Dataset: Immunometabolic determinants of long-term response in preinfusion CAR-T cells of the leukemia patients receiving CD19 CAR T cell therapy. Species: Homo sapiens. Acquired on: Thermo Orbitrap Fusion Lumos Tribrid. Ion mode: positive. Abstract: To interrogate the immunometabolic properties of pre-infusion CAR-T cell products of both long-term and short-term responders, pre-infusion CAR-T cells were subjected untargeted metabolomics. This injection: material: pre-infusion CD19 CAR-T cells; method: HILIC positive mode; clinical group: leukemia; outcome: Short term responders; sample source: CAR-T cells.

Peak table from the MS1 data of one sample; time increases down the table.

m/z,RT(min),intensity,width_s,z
396.9790,1.66,1.2e5,74,-
705.5846,1.66,1.0e5,5,-
664.4569,1.66,1.0e5,24,-
154.9774,1.66,9.8e4,40,-
366.3000,1.66,9.1e4,6,-
177.1275,1.66,9.0e4,11,-
396.3472,1.67,1.8e5,73,-
197.1172,1.67,1.2e5,19,-
270.2793,1.67,9.1e4,11,-
352.1421,1.67,8.9e4,33,-
161.0961,1.67,8.3e4,5,-
76.0393,1.68,3.3e5,9,-
86.0838,1.68,3.1e5,8,-
169.0858,1.68,2.1e5,108,-
288.0391,1.68,1.8e5,6,-
214.9880,1.68,9.8e4,12,-
265.1435,1.68,9.7e4,20,-
362.2175,1.68,9.5e4,6,-
75.0552,1.69,3.0e5,24,-
253.1435,1.69,1.0e5,70,-
220.0015,1.69,8.7e4,3,-
115.0865,1.70,8.7e5,4,-
80.0494,1.70,7.4e5,95,-
250.0253,1.70,4.7e5,150,-
121.1012,1.70,2.3e5,131,-
376.2330,1.70,1.2e5,68,-
274.0236,1.70,9.8e4,12,-
122.0713,1.71,7.2e5,4,-
112.0869,1.71,5.3e5,4,-
149.0822,1.71,3.5e5,4,-
137.0821,1.71,3.0e5,7,-
90.0549,1.71,1.4e5,41,-
181.1085,1.71,1.4e5,4,-
109.0760,1.72,3.4e5,87,-
126.1025,1.72,3.4e5,12,-
443.2329,1.72,3.1e5,19,1
138.1025,1.72,2.8e5,4,-
114.1025,1.72,8.4e4,3,-
113.1073,1.73,8.7e5,12,-
234.1489,1.73,1.4e5,84,-
82.0651,1.73,1.2e5,43,-
400.3421,1.73,9.9e4,12,-
148.1121,1.73,9.2e4,9,-
181.1336,1.73,8.9e4,19,-
198.1124,1.73,8.3e4,9,-
245.1942,1.73,8.3e4,12,-
97.0647,1.74,3.9e5,24,-
230.1396,1.74,1.0e5,5,-
195.1017,1.74,8.9e4,7,-
251.1853,1.75,1.4e5,79,-
126.9719,1.75,1.0e5,66,-
327.0083,1.75,9.0e4,9,-
163.1117,1.75,8.9e4,8,-
338.1458,1.75,8.9e4,10,-
140.1263,1.75,8.4e4,20,-
241.1435,1.75,8.3e4,26,-
253.0205,1.76,8.7e5,151,1
208.1696,1.76,1.9e5,70,-
168.9825,1.76,1.9e5,102,-
275.0946,1.76,1.6e5,18,-
198.1853,1.76,1.4e5,67,-
339.3452,1.76,1.1e5,31,-
302.1965,1.76,9.7e4,33,-
278.1751,1.76,8.6e4,3,-
261.1599,1.77,8.5e4,12,-
364.2331,1.78,8.6e4,17,-
228.1236,1.79,1.1e5,36,-
286.1650,1.79,8.5e4,23,-
136.1120,1.80,3.5e5,63,-
183.1017,1.80,1.8e5,108,-
153.1022,1.80,1.1e5,105,-
438.9895,1.80,1.0e5,15,-
294.1006,1.80,9.8e4,14,-
242.1391,1.80,8.7e4,12,-
355.9526,1.80,8.7e4,8,-
161.0960,1.80,8.2e4,21,-
116.1069,1.80,3.3e5,139,-
135.0802,1.80,1.1e5,85,-
402.9879,1.80,9.6e4,4,-
214.1801,1.81,1.4e5,70,-
169.9659,1.81,1.4e5,86,-
330.2640,1.81,1.1e5,20,-
412.3422,1.81,1.0e5,7,-
316.3210,1.81,8.7e4,12,-
192.1020,1.81,8.3e4,7,-
214.1437,1.82,4.9e5,141,-
198.1489,1.83,5.3e5,130,-
178.2844,1.83,2.1e5,7,-
168.1019,1.83,1.3e5,81,-
151.9752,1.83,1.2e5,54,-
169.1699,1.83,1.2e5,32,-
283.1541,1.83,1.1e5,80,-
260.1494,1.83,1.1e5,45,-
167.0815,1.83,1.1e5,20,-
207.1379,1.83,9.3e4,26,-
202.0883,1.83,9.3e4,4,-
142.0863,1.83,9.1e4,13,-
184.1333,1.83,8.7e4,6,-
114.1106,1.83,8.7e4,11,-
115.0865,1.84,8.1e5,8,-
